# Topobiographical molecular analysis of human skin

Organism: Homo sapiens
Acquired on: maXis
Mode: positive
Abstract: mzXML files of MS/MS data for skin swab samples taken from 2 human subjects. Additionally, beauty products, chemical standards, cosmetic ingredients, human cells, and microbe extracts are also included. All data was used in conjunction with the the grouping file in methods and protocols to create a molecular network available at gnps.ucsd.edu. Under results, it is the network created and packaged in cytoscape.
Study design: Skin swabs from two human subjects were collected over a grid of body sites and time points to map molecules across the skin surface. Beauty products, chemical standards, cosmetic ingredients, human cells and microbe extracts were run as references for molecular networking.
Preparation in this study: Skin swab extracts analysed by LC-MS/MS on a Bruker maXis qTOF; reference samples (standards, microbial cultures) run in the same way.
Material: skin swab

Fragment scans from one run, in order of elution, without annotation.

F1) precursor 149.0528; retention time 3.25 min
• 84.064 → 109
• 105.032 → 1000
• 106.036 → 395
• 108.024 → 100
• 109.097 → 91
• 119.080 → 195
• 121.099 → 95
• 130.009 → 127
• 141.051 → 109
• 145.075 → 123
• 147.079 → 95

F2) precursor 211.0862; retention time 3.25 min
• 105.032 → 249
• 106.034 → 51
• 107.084 → 85
• 109.101 → 93
• 111.083 → 47
• 130.050 → 69
• 133.048 → 53
• 144.102 → 203
• 149.058 → 1000
• 150.059 → 158
• 151.121 → 49
• 183.031 → 47
• 201.091 → 51
• 211.082 → 103

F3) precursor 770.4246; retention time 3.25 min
• 103.019 → 259
• 138.024 → 97
• 147.044 → 469
• 191.071 → 298
• 191.106 → 100
• 235.097 → 107
• 297.134 → 123
• 323.151 → 123
• 633.232 → 100
• 675.344 → 104
• 717.407 → 1000
• 718.407 → 207
• 719.413 → 210
• 757.407 → 107

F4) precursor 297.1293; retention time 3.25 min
• 115.052 → 64
• 123.043 → 55
• 133.062 → 58
• 145.097 → 53
• 152.061 → 56
• 177.088 → 67
• 189.068 → 48
• 211.076 → 99
• 237.088 → 77
• 257.244 → 79
• 279.136 → 110
• 280.137 → 62
• 295.184 → 57
• 297.129 → 1000

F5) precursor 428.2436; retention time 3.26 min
• 102.066 → 307
• 131.066 → 154
• 133.084 → 963
• 155.097 → 384
• 177.111 → 761
• 199.122 → 829
• 221.137 → 1000
• 243.150 → 598
• 265.162 → 425
• 287.174 → 197
• 309.186 → 312
• 353.213 → 190
• 397.240 → 164
• 406.244 → 199

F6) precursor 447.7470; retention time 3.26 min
• 133.084 → 164
• 135.077 → 122
• 177.109 → 103
• 209.114 → 75
• 428.258 → 160
• 436.771 → 363
• 437.275 → 356
• 437.774 → 93
• 438.277 → 71
• 439.251 → 1000
• 439.755 → 375
• 440.254 → 103
• 445.285 → 199
• 445.785 → 129

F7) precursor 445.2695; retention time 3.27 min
• 133.084 → 224
• 135.077 → 95
• 177.111 → 212
• 240.109 → 81
• 243.149 → 96
• 276.154 → 89
• 383.175 → 84
• 428.257 → 378
• 428.758 → 136
• 436.772 → 1000
• 437.275 → 474
• 437.776 → 199
• 439.249 → 914
• 439.750 → 294

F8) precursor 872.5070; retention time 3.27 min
• 133.084 → 545
• 139.038 → 591
• 204.020 → 591
• 279.098 → 886
• 284.169 → 568
• 309.102 → 568
• 354.219 → 614
• 365.131 → 659
• 546.668 → 568
• 570.124 → 591
• 817.666 → 659
• 855.519 → 1000
• 856.522 → 773
• 869.337 → 636

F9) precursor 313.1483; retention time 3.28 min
• 105.032 → 249
• 149.058 → 1000
• 150.060 → 92
• 177.091 → 135
• 194.088 → 53
• 209.112 → 90
• 225.101 → 51
• 227.158 → 51
• 241.104 → 78
• 248.091 → 65
• 270.061 → 55
• 293.212 → 51
• 305.689 → 51
• 311.182 → 67

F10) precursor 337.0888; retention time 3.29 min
• 105.033 → 574
• 123.041 → 125
• 141.021 → 125
• 149.063 → 116
• 177.089 → 1000
• 178.096 → 190
• 223.134 → 120
• 236.093 → 116
• 244.111 → 153
• 256.160 → 125
• 257.074 → 125
• 299.148 → 130
• 317.211 → 157
• 335.181 → 180

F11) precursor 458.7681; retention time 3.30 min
• 133.084 → 450
• 177.110 → 429
• 210.115 → 148
• 221.136 → 363
• 232.125 → 206
• 243.150 → 249
• 252.166 → 114
• 254.141 → 252
• 265.163 → 227
• 283.175 → 106
• 317.703 → 212
• 450.273 → 1000
• 450.773 → 593
• 451.274 → 265

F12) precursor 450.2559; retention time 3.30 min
• 102.066 → 186
• 117.088 → 134
• 133.085 → 965
• 146.091 → 134
• 155.096 → 302
• 177.110 → 878
• 199.124 → 525
• 221.137 → 1000
• 243.150 → 566
• 265.163 → 495
• 287.176 → 208
• 309.188 → 196
• 406.246 → 118
• 441.264 → 113

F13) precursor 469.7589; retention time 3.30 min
• 133.084 → 203
• 177.109 → 91
• 254.141 → 94
• 450.273 → 169
• 450.775 → 86
• 458.785 → 493
• 459.287 → 271
• 459.791 → 114
• 460.290 → 75
• 461.263 → 1000
• 461.766 → 343
• 462.266 → 74
• 467.299 → 380
• 467.802 → 187

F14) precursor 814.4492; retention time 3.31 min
• 103.017 → 570
• 147.045 → 916
• 191.069 → 486
• 235.093 → 458
• 299.079 → 486
• 345.070 → 389
• 438.054 → 375
• 455.217 → 514
• 694.209 → 375
• 719.390 → 389
• 761.430 → 1000
• 762.431 → 500
• 763.448 → 486
• 802.472 → 375

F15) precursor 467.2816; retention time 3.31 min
• 133.084 → 247
• 210.112 → 96
• 221.138 → 91
• 232.126 → 59
• 295.688 → 75
• 450.269 → 246
• 450.775 → 83
• 458.784 → 1000
• 459.287 → 471
• 459.785 → 212
• 460.287 → 182
• 461.264 → 632
• 461.765 → 296
• 462.259 → 58

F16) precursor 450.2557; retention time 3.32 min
• 133.084 → 693
• 155.097 → 204
• 177.111 → 770
• 199.123 → 850
• 221.136 → 1000
• 243.149 → 633
• 251.047 → 131
• 265.164 → 479
• 287.178 → 278
• 309.191 → 204
• 348.106 → 134
• 397.231 → 153
• 406.247 → 134
• 448.232 → 160

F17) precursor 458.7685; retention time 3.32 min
• 102.067 → 171
• 133.083 → 358
• 166.086 → 208
• 177.108 → 533
• 188.098 → 221
• 199.123 → 188
• 210.118 → 225
• 243.145 → 288
• 254.141 → 413
• 265.164 → 438
• 276.148 → 233
• 287.170 → 200
• 450.272 → 1000
• 450.772 → 500

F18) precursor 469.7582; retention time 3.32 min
• 124.080 → 259
• 133.083 → 394
• 254.139 → 255
• 274.174 → 204
• 450.272 → 227
• 451.276 → 273
• 458.784 → 903
• 459.289 → 856
• 459.790 → 389
• 461.264 → 1000
• 461.765 → 676
• 467.257 → 269
• 467.301 → 991
• 467.801 → 431

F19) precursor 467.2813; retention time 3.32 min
• 103.039 → 118
• 133.084 → 272
• 177.109 → 93
• 305.133 → 186
• 323.206 → 115
• 450.274 → 235
• 450.765 → 108
• 458.784 → 1000
• 459.286 → 399
• 459.783 → 238
• 461.263 → 446
• 461.766 → 306
• 462.264 → 158
• 465.248 → 102

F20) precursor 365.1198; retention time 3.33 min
• 105.032 → 403
• 156.135 → 653
• 185.114 → 1000
• 205.125 → 472
• 211.069 → 375
• 234.123 → 694
• 251.125 → 472
• 252.128 → 472
• 277.106 → 389
• 293.138 → 820
• 309.163 → 486
• 335.680 → 430
• 363.126 → 430
• 363.176 → 556

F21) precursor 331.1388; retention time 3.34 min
• 103.053 → 56
• 105.032 → 192
• 130.059 → 56
• 137.058 → 93
• 139.052 → 58
• 149.058 → 1000
• 150.061 → 85
• 195.102 → 85
• 205.095 → 54
• 213.105 → 85
• 227.207 → 60
• 271.124 → 58
• 277.177 → 138
• 287.125 → 83

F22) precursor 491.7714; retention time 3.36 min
• 133.083 → 300
• 177.109 → 152
• 274.177 → 101
• 276.151 → 109
• 472.284 → 180
• 472.788 → 189
• 480.797 → 1000
• 481.302 → 607
• 481.803 → 272
• 483.276 → 873
• 483.775 → 496
• 484.280 → 221
• 489.312 → 942
• 489.812 → 657

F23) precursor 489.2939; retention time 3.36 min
• 133.085 → 739
• 144.073 → 102
• 177.111 → 132
• 221.135 → 126
• 254.138 → 121
• 276.150 → 121
• 472.287 → 188
• 472.783 → 116
• 480.798 → 1000
• 481.301 → 693
• 481.804 → 199
• 483.279 → 868
• 483.776 → 374
• 484.794 → 124

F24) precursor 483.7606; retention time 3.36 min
• 133.084 → 607
• 156.074 → 169
• 177.109 → 515
• 185.113 → 224
• 188.099 → 198
• 254.138 → 279
• 265.156 → 203
• 303.080 → 194
• 472.282 → 561
• 472.784 → 637
• 473.286 → 245
• 480.799 → 1000
• 481.235 → 173
• 481.299 → 802

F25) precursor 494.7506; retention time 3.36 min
• 231.091 → 147
• 267.162 → 209
• 289.141 → 147
• 317.157 → 199
• 335.167 → 147
• 337.099 → 183
• 342.685 → 152
• 483.278 → 581
• 483.773 → 230
• 484.284 → 251
• 487.785 → 236
• 491.789 → 838
• 492.289 → 1000
• 492.794 → 278

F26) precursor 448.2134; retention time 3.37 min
• 107.047 → 415
• 133.083 → 252
• 135.079 → 1000
• 173.094 → 229
• 178.999 → 215
• 205.138 → 215
• 209.066 → 311
• 209.116 → 785
• 210.121 → 296
• 341.166 → 363
• 353.126 → 555
• 401.194 → 333
• 402.192 → 244
• 446.265 → 215

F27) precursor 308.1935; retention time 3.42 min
• 111.043 → 54
• 129.053 → 93
• 183.099 → 59
• 201.110 → 1000
• 202.113 → 111
• 229.089 → 38
• 273.168 → 330
• 274.123 → 32
• 274.171 → 48
• 291.178 → 33

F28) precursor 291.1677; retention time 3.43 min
• 101.058 → 58
• 111.042 → 142
• 129.053 → 225
• 183.100 → 80
• 201.111 → 1000
• 202.114 → 125
• 273.168 → 213
• 274.170 → 41

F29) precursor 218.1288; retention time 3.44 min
• 101.058 → 45
• 111.043 → 173
• 112.046 → 39
• 129.053 → 247
• 130.055 → 35
• 147.066 → 31
• 183.100 → 60
• 201.111 → 1000
• 202.114 → 92

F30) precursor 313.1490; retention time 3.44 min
• 105.031 → 242
• 119.082 → 59
• 135.078 → 66
• 149.057 → 1000
• 150.060 → 158
• 194.074 → 75
• 212.089 → 70
• 216.101 → 68
• 221.101 → 101
• 228.067 → 77
• 229.089 → 158
• 275.074 → 68
• 293.059 → 62
• 295.130 → 130

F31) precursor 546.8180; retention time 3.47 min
• 133.085 → 898
• 177.111 → 808
• 221.135 → 546
• 232.126 → 246
• 265.164 → 259
• 276.154 → 387
• 295.687 → 425
• 296.192 → 336
• 317.704 → 268
• 337.102 → 348
• 365.131 → 406
• 538.324 → 1000
• 538.826 → 438
• 539.332 → 316

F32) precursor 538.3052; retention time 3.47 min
• 102.066 → 289
• 133.085 → 595
• 175.094 → 208
• 177.109 → 647
• 199.121 → 336
• 221.136 → 750
• 243.151 → 655
• 265.162 → 1000
• 287.177 → 186
• 309.191 → 347
• 313.159 → 211
• 337.099 → 550
• 516.310 → 225
• 536.289 → 367

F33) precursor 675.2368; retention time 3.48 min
• 137.056 → 120
• 151.036 → 723
• 152.038 → 147
• 169.049 → 133
• 181.045 → 127
• 295.076 → 150
• 313.088 → 430
• 315.132 → 113
• 327.157 → 123
• 337.100 → 257
• 365.133 → 1000
• 366.137 → 117
• 417.215 → 93
• 652.579 → 97

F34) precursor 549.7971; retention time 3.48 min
• 133.084 → 296
• 177.110 → 296
• 221.139 → 102
• 243.153 → 132
• 265.162 → 67
• 276.153 → 131
• 337.099 → 165
• 338.107 → 71
• 362.228 → 78
• 365.139 → 114
• 538.328 → 87
• 546.841 → 651
• 547.339 → 1000
• 547.841 → 243

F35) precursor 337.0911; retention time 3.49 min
• 107.086 → 277
• 111.043 → 182
• 132.103 → 169
• 159.113 → 216
• 225.074 → 162
• 242.112 → 210
• 251.119 → 189
• 252.084 → 182
• 253.119 → 284
• 264.170 → 182
• 281.111 → 419
• 299.120 → 264
• 334.196 → 176
• 335.180 → 1000

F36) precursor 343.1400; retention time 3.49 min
• 105.031 → 539
• 106.035 → 39
• 143.105 → 36
• 155.103 → 55
• 163.074 → 1000
• 164.076 → 122
• 166.067 → 37
• 183.024 → 37
• 199.095 → 37
• 237.141 → 43
• 291.194 → 85
• 292.193 → 37
• 309.202 → 47
• 325.199 → 51

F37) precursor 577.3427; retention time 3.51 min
• 102.065 → 481
• 133.083 → 870
• 134.087 → 202
• 177.110 → 226
• 221.137 → 375
• 337.104 → 245
• 365.133 → 706
• 366.135 → 385
• 568.851 → 1000
• 569.354 → 745
• 569.853 → 409
• 570.362 → 187
• 571.325 → 913
• 571.835 → 231

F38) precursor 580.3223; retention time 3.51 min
• 133.084 → 375
• 144.074 → 143
• 177.110 → 236
• 210.111 → 100
• 337.097 → 104
• 435.212 → 118
• 568.851 → 366
• 569.354 → 242
• 571.328 → 206
• 571.828 → 110
• 572.334 → 132
• 577.364 → 780
• 577.867 → 1000
• 578.371 → 601

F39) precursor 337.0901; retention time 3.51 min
• 105.033 → 293
• 108.053 → 304
• 116.070 → 293
• 131.083 → 457
• 237.090 → 598
• 253.123 → 413
• 260.103 → 424
• 263.103 → 424
• 281.118 → 1000
• 282.115 → 467
• 299.124 → 446
• 300.180 → 293
• 335.139 → 641
• 335.180 → 924

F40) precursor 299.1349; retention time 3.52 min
• 105.032 → 579
• 105.070 → 60
• 106.035 → 58
• 125.092 → 56
• 149.058 → 1000
• 150.064 → 103
• 162.059 → 53
• 177.089 → 323
• 178.097 → 79
• 188.045 → 56
• 210.079 → 58
• 237.089 → 68
• 257.246 → 160
• 299.132 → 77

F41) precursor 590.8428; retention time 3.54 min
• 133.084 → 1000
• 177.109 → 383
• 221.137 → 351
• 254.140 → 245
• 274.182 → 258
• 276.153 → 240
• 283.169 → 245
• 295.688 → 179
• 307.166 → 456
• 317.706 → 198
• 353.220 → 169
• 582.355 → 325
• 582.849 → 388
• 589.309 → 443

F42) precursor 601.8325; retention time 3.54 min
• 102.064 → 61
• 133.084 → 311
• 166.086 → 66
• 177.111 → 76
• 283.168 → 102
• 313.160 → 100
• 365.131 → 123
• 590.863 → 217
• 591.365 → 141
• 593.347 → 91
• 593.834 → 70
• 594.337 → 58
• 599.376 → 1000
• 599.881 → 716

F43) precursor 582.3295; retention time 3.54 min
• 133.085 → 1000
• 155.098 → 323
• 177.110 → 826
• 199.121 → 593
• 221.136 → 407
• 243.150 → 413
• 265.159 → 713
• 267.153 → 287
• 309.183 → 317
• 353.219 → 359
• 397.247 → 269
• 529.325 → 287
• 579.842 → 347
• 580.319 → 509

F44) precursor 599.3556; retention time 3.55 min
• 107.047 → 229
• 133.083 → 570
• 147.081 → 188
• 166.085 → 193
• 283.164 → 340
• 307.171 → 205
• 308.166 → 233
• 365.131 → 176
• 374.186 → 201
• 590.862 → 1000
• 591.368 → 700
• 593.339 → 188
• 593.844 → 385
• 597.298 → 242

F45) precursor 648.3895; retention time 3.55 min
• 119.084 → 97
• 129.094 → 78
• 149.056 → 123
• 173.116 → 97
• 181.049 → 84
• 221.136 → 111
• 232.054 → 81
• 335.187 → 86
• 337.101 → 1000
• 338.107 → 125
• 349.226 → 78
• 547.179 → 84
• 631.383 → 237
• 632.396 → 167

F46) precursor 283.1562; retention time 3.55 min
• 103.074 → 68
• 107.047 → 1000
• 108.049 → 154
• 117.071 → 47
• 129.071 → 48
• 133.065 → 116
• 133.096 → 45
• 137.131 → 47
• 145.109 → 45
• 147.079 → 77
• 151.155 → 54
• 189.126 → 136
• 223.092 → 55
• 283.160 → 172

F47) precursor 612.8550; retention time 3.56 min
• 133.084 → 1000
• 177.110 → 319
• 189.123 → 181
• 254.142 → 188
• 283.169 → 250
• 295.689 → 388
• 307.168 → 227
• 309.189 → 258
• 317.703 → 254
• 365.131 → 654
• 366.134 → 254
• 604.364 → 365
• 604.868 → 192
• 611.327 → 407

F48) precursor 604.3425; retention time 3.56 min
• 102.067 → 188
• 124.081 → 216
• 133.084 → 1000
• 177.109 → 476
• 185.113 → 188
• 199.127 → 284
• 221.136 → 212
• 243.150 → 192
• 265.162 → 276
• 309.188 → 320
• 365.136 → 288
• 593.339 → 232
• 601.857 → 256
• 602.364 → 420

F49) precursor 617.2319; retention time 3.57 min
• 133.084 → 1000
• 166.087 → 216
• 175.094 → 144
• 177.112 → 695
• 178.113 → 199
• 188.100 → 390
• 210.115 → 568
• 221.135 → 271
• 232.128 → 572
• 254.139 → 380
• 276.155 → 250
• 612.874 → 651
• 613.378 → 336
• 615.355 → 209

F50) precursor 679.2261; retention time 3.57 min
• 133.084 → 77
• 254.134 → 43
• 262.145 → 54
• 337.101 → 432
• 338.105 → 170
• 349.193 → 46
• 353.198 → 39
• 358.215 → 36
• 365.133 → 1000
• 366.135 → 159
• 367.134 → 74
• 459.277 → 36
• 580.534 → 46
• 677.371 → 64

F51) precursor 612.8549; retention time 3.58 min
• 133.084 → 1000
• 177.110 → 646
• 210.113 → 297
• 221.138 → 323
• 271.089 → 291
• 274.177 → 323
• 299.167 → 252
• 337.100 → 284
• 343.100 → 368
• 365.139 → 994
• 366.143 → 265
• 604.357 → 297
• 610.271 → 258
• 611.322 → 426

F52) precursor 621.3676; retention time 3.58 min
• 133.084 → 569
• 146.094 → 281
• 177.110 → 356
• 189.093 → 275
• 191.072 → 262
• 283.113 → 306
• 311.203 → 244
• 337.107 → 244
• 365.134 → 406
• 497.262 → 300
• 612.876 → 1000
• 613.377 → 212
• 615.355 → 306
• 615.859 → 231

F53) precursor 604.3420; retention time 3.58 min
• 102.072 → 328
• 133.085 → 815
• 177.110 → 437
• 185.109 → 269
• 199.121 → 437
• 243.149 → 395
• 261.109 → 319
• 262.135 → 261
• 265.145 → 387
• 287.171 → 403
• 365.132 → 1000
• 452.214 → 261
• 583.219 → 462
• 602.346 → 294

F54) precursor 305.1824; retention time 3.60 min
• 101.059 → 204
• 111.042 → 308
• 129.053 → 893
• 130.058 → 123
• 147.064 → 164
• 197.115 → 104
• 198.117 → 49
• 201.111 → 271
• 215.126 → 1000
• 216.127 → 168
• 233.136 → 63
• 273.165 → 40
• 287.182 → 282
• 303.114 → 44

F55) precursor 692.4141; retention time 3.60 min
• 177.109 → 744
• 222.069 → 337
• 283.171 → 442
• 315.881 → 349
• 327.178 → 511
• 349.158 → 326
• 365.127 → 430
• 379.117 → 582
• 380.116 → 418
• 391.204 → 418
• 476.278 → 326
• 631.393 → 639
• 675.406 → 1000
• 676.420 → 337

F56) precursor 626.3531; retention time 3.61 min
• 102.066 → 191
• 117.090 → 223
• 133.083 → 371
• 177.110 → 242
• 199.124 → 188
• 221.135 → 211
• 265.163 → 375
• 313.165 → 266
• 322.189 → 191
• 327.175 → 1000
• 353.217 → 203
• 485.286 → 168
• 538.323 → 168
• 624.341 → 269

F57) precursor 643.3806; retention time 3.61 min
• 124.080 → 166
• 133.085 → 570
• 134.088 → 100
• 144.074 → 251
• 177.110 → 310
• 327.177 → 1000
• 328.177 → 235
• 329.186 → 110
• 523.263 → 107
• 634.890 → 229
• 635.388 → 348
• 635.881 → 197
• 637.362 → 238
• 637.872 → 107

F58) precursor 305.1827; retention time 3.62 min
• 101.059 → 179
• 111.043 → 404
• 129.053 → 1000
• 130.055 → 131
• 147.064 → 308
• 197.114 → 134
• 201.110 → 180
• 215.126 → 926
• 216.129 → 205
• 233.134 → 142
• 234.142 → 51
• 287.183 → 351
• 288.185 → 119
• 303.077 → 103

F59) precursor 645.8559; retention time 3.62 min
• 102.064 → 231
• 133.083 → 646
• 177.112 → 244
• 221.136 → 197
• 305.175 → 154
• 315.117 → 171
• 529.322 → 235
• 582.850 → 188
• 626.376 → 256
• 634.895 → 175
• 642.387 → 184
• 642.883 → 218
• 643.410 → 1000
• 643.907 → 286

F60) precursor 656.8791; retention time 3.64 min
• 102.066 → 231
• 133.085 → 865
• 175.092 → 178
• 177.111 → 596
• 181.049 → 202
• 311.104 → 183
• 313.160 → 1000
• 314.163 → 255
• 365.132 → 245
• 485.296 → 197
• 603.276 → 183
• 637.544 → 231
• 653.367 → 389
• 655.353 → 553
